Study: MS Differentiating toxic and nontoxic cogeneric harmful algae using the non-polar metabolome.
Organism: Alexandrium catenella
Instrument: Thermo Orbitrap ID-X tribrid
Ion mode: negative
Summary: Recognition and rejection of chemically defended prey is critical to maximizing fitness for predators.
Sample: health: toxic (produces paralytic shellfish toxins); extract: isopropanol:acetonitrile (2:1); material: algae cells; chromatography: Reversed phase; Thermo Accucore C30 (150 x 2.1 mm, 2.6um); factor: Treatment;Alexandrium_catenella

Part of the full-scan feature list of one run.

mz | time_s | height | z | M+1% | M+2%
877.588 | 153 | 2.6e5 | - | - | -
655.442 | 153 | 2.5e5 | 1 | 37 | -
855.595 | 153 | 2.0e5 | 1 | 60 | -
847.594 | 153 | 1.5e5 | 1 | 62 | -
521.328 | 153 | 1.5e5 | 1 | 37 | -
345.104 | 153 | 1.5e5 | - | - | -
351.186 | 153 | 1.2e5 | - | - | -
874.569 | 153 | 1.0e5 | 1 | 52 | -
971.502 | 153 | 1.0e5 | - | - | -
499.365 | 153 | 4.0e5 | 1 | 34 | -
569.022 | 153 | 8.3e4 | - | - | -
675.424 | 154 | 2.7e5 | 1 | 42 | -
961.518 | 154 | 1.7e5 | 1 | 75 | -
327.254 | 154 | 1.6e5 | - | - | -
673.417 | 154 | 1.5e5 | - | - | -
687.393 | 154 | 1.2e5 | - | - | -
666.495 | 154 | 1.2e5 | - | - | -
789.402 | 154 | 8.4e4 | - | - | -
836.590 | 155 | 2.9e5 | 1 | 50 | -
895.550 | 155 | 2.2e5 | 1 | 52 | -
839.564 | 155 | 2.0e5 | - | - | -
684.451 | 155 | 1.9e5 | - | - | -
761.467 | 155 | 1.8e5 | 1 | 39 | -
485.433 | 155 | 1.2e5 | - | - | -
941.556 | 155 | 1.0e5 | - | - | -
1971.028 | 155 | 9.9e4 | - | - | -
884.575 | 155 | 8.8e4 | - | - | -
990.507 | 155 | 4.6e5 | 1 | 49 | -
783.457 | 155 | 3.0e5 | - | - | -
829.475 | 155 | 2.1e5 | - | - | -
772.558 | 155 | 1.9e5 | 1 | 46 | -
889.584 | 155 | 1.7e5 | 1 | 77 | -
641.380 | 155 | 1.5e5 | - | - | -
1740.042 | 155 | 1.5e5 | 1 | 112 | -
505.337 | 155 | 1.3e5 | - | - | -
967.569 | 155 | 1.3e5 | - | - | -
671.328 | 155 | 1.2e5 | - | - | -
655.421 | 156 | 4.5e5 | 1 | 45 | -
897.505 | 156 | 3.6e5 | 1 | 68 | -
685.407 | 156 | 2.8e5 | 1 | 46 | -
829.532 | 156 | 2.8e5 | - | - | -
872.534 | 156 | 2.3e5 | - | - | -
475.328 | 156 | 2.3e5 | - | - | -
1091.578 | 156 | 1.9e5 | 1 | 82 | -
574.414 | 156 | 1.6e5 | - | - | -
1325.655 | 156 | 1.4e5 | - | - | -
1045.588 | 156 | 1.3e5 | - | - | -
639.447 | 156 | 1.3e5 | - | - | -
701.427 | 156 | 1.2e5 | - | - | -
681.412 | 156 | 1.2e5 | 1 | 43 | -
583.038 | 156 | 1.2e5 | - | - | -
964.929 | 156 | 1.2e5 | - | - | -
1765.951 | 156 | 1.0e5 | - | - | -
757.397 | 156 | 4.4e5 | 1 | 40 | 30
679.383 | 156 | 3.5e5 | 1 | 41 | 27
873.542 | 156 | 2.3e5 | - | - | -
767.450 | 156 | 2.2e5 | 1 | 43 | -
713.421 | 156 | 1.5e5 | - | - | -
476.332 | 156 | 1.4e5 | - | - | -
882.559 | 156 | 1.3e5 | 1 | 53 | -
982.217 | 156 | 1.3e5 | - | - | -
928.498 | 156 | 1.2e5 | - | - | -
853.580 | 156 | 1.1e5 | - | - | -
1970.022 | 156 | 1.0e5 | - | - | -
479.375 | 156 | 8.9e4 | - | - | -
703.443 | 156 | 8.2e4 | - | - | -
423.385 | 157 | 3.5e5 | 1 | 36 | -
881.510 | 157 | 2.3e5 | 1 | 47 | -
477.344 | 157 | 2.3e5 | - | - | -
367.264 | 157 | 2.2e5 | - | - | -
439.391 | 157 | 2.1e5 | 1 | 25 | -
619.345 | 157 | 2.1e5 | - | - | -
600.430 | 157 | 1.7e5 | - | - | -
767.510 | 157 | 1.5e5 | - | - | -
999.513 | 157 | 1.3e5 | 1 | 71 | -
488.339 | 157 | 1.1e5 | - | - | -
681.458 | 157 | 1.1e5 | - | - | -
1972.030 | 157 | 1.0e5 | - | - | -
425.400 | 157 | 1.0e5 | - | - | -
495.443 | 157 | 9.9e4 | - | - | -
1033.575 | 157 | 9.7e4 | - | - | -
651.026 | 157 | 8.4e4 | - | - | -
1030.436 | 157 | 7.8e4 | - | - | -
1162.920 | 157 | 2.9e5 | 1 | 29 | -
499.322 | 157 | 2.6e5 | - | - | -
870.595 | 157 | 1.8e5 | - | - | -
573.355 | 157 | 1.6e5 | - | - | -
375.315 | 158 | 4.5e5 | 1 | 20 | 36
159.975 | 158 | 3.1e5 | - | - | -
1009.208 | 158 | 2.2e5 | - | - | -
705.399 | 158 | 1.6e5 | 1 | 53 | -
879.494 | 158 | 1.1e5 | - | - | -
729.178 | 158 | 2.6e5 | 1 | 49 | 32
643.406 | 158 | 1.8e5 | 1 | 42 | -
664.479 | 158 | 1.7e5 | - | - | -
929.505 | 158 | 1.3e5 | - | - | -
685.489 | 158 | 1.1e5 | - | - | -
890.531 | 158 | 1.0e5 | - | - | -
992.522 | 159 | 3.1e5 | 1 | 61 | -
255.233 | 159 | 2.0e5 | - | - | -
984.260 | 159 | 1.8e5 | - | - | -
966.917 | 159 | 1.7e5 | - | - | -
967.908 | 159 | 1.0e5 | - | - | -
735.449 | 160 | 1.9e5 | 1 | 32 | -
915.494 | 160 | 1.5e5 | - | - | -
597.390 | 160 | 1.4e5 | - | - | -
493.427 | 160 | 1.4e5 | - | - | -
447.333 | 160 | 1.1e5 | - | - | -
1014.534 | 160 | 1.1e5 | 1 | 85 | -
585.400 | 160 | 1.1e5 | - | - | -
721.420 | 160 | 3.6e5 | 1 | 35 | -
667.479 | 160 | 2.3e5 | 1 | 59 | -
998.540 | 160 | 1.7e5 | 1 | 70 | -
770.542 | 160 | 1.3e5 | - | - | -
1974.055 | 160 | 1.1e5 | - | - | -
669.422 | 160 | 1.0e5 | - | - | -
683.474 | 160 | 9.4e4 | - | - | -
869.576 | 160 | 8.8e4 | - | - | -
170.833 | 161 | 1.8e5 | - | - | -
755.475 | 161 | 1.5e5 | - | - | -
930.516 | 161 | 1.4e5 | - | - | -
987.532 | 161 | 1.1e5 | - | - | -
466.308 | 161 | 2.2e5 | - | - | -
231.932 | 161 | 1.5e5 | - | - | -
867.494 | 161 | 1.4e5 | - | - | -
511.311 | 161 | 1.4e5 | - | - | -
172.830 | 161 | 1.3e5 | - | - | -
409.311 | 162 | 2.0e5 | - | - | -
281.249 | 162 | 1.4e5 | - | - | -
769.466 | 162 | 1.2e5 | 1 | 71 | -
1327.668 | 162 | 9.0e4 | - | - | -
168.836 | 162 | 8.9e4 | - | - | -
838.605 | 162 | 4.2e5 | 1 | 45 | -
792.527 | 162 | 1.8e5 | - | - | -
508.233 | 162 | 1.5e5 | 2 | 56 | -
736.404 | 162 | 1.5e5 | - | - | -
627.401 | 162 | 1.1e5 | - | - | -
1001.529 | 162 | 9.2e4 | - | - | -
719.453 | 162 | 8.8e4 | - | - | -
836.532 | 163 | 2.7e5 | - | - | -
1017.471 | 163 | 2.6e5 | 1 | 72 | -
431.299 | 163 | 2.2e5 | - | - | -
1165.617 | 163 | 1.8e5 | 1 | 75 | -
827.423 | 163 | 1.4e5 | - | - | -
1262.914 | 163 | 1.1e5 | - | - | -
922.569 | 163 | 4.7e5 | 1 | 45 | -
908.647 | 163 | 4.0e5 | 1 | 72 | -
623.392 | 163 | 4.0e5 | - | - | -
457.298 | 163 | 3.7e5 | - | - | -
774.574 | 163 | 2.8e5 | - | - | -
522.381 | 163 | 2.5e5 | 1 | 52 | -
1303.670 | 163 | 2.5e5 | 1 | 92 | 34
858.574 | 163 | 2.4e5 | 1 | 81 | -
508.365 | 163 | 2.2e5 | 1 | 36 | -
839.520 | 163 | 2.2e5 | 1 | 36 | -
481.354 | 163 | 2.0e5 | - | - | -
676.464 | 163 | 2.0e5 | 1 | 35 | -
669.458 | 163 | 1.8e5 | 1 | 47 | -
1212.917 | 163 | 1.7e5 | - | - | -
837.548 | 163 | 1.5e5 | 1 | 63 | -
734.414 | 163 | 1.5e5 | - | - | -
581.369 | 163 | 1.4e5 | - | - | -
920.612 | 163 | 1.2e5 | - | - | -
869.506 | 163 | 1.2e5 | - | - | -
503.390 | 163 | 1.0e5 | - | - | -
373.010 | 163 | 9.3e4 | - | - | -
174.956 | 163 | 9.3e4 | - | - | -
341.004 | 163 | 8.1e4 | - | - | -
780.521 | 164 | 4.6e5 | - | - | -
341.269 | 164 | 4.6e5 | 1 | 32 | -
809.449 | 164 | 4.3e5 | 1 | 59 | -
732.434 | 164 | 3.2e5 | 1 | 50 | -
836.509 | 164 | 3.1e5 | 1 | 43 | 27
699.423 | 164 | 2.7e5 | - | - | -
649.408 | 164 | 2.5e5 | - | - | -
837.536 | 164 | 2.5e5 | - | - | -
156.981 | 164 | 2.5e5 | - | - | -
488.339 | 164 | 2.3e5 | - | - | -
668.511 | 164 | 2.2e5 | - | - | -
776.424 | 164 | 2.0e5 | - | - | -
1023.224 | 164 | 1.8e5 | - | - | -
683.428 | 164 | 1.8e5 | - | - | -
551.470 | 164 | 1.5e5 | - | - | -
757.466 | 164 | 1.5e5 | - | - | -
458.227 | 164 | 1.3e5 | - | - | -
1265.983 | 164 | 1.2e5 | - | - | -
382.174 | 164 | 1.1e5 | - | - | -
439.416 | 164 | 1.1e5 | - | - | -
853.579 | 164 | 9.4e4 | - | - | -
327.233 | 164 | 9.4e4 | - | - | -
1741.999 | 165 | 4.1e5 | 1 | 85 | -
443.368 | 165 | 3.7e5 | 1 | 34 | -
876.585 | 165 | 3.6e5 | 1 | 65 | -
637.385 | 165 | 2.1e5 | - | - | -
727.418 | 165 | 1.4e5 | - | - | -
689.466 | 165 | 1.3e5 | - | - | -
1765.951 | 165 | 9.3e4 | - | - | -
997.500 | 165 | 8.6e4 | - | - | -
785.452 | 165 | 2.6e5 | - | - | -
738.457 | 165 | 2.4e5 | 1 | 45 | -
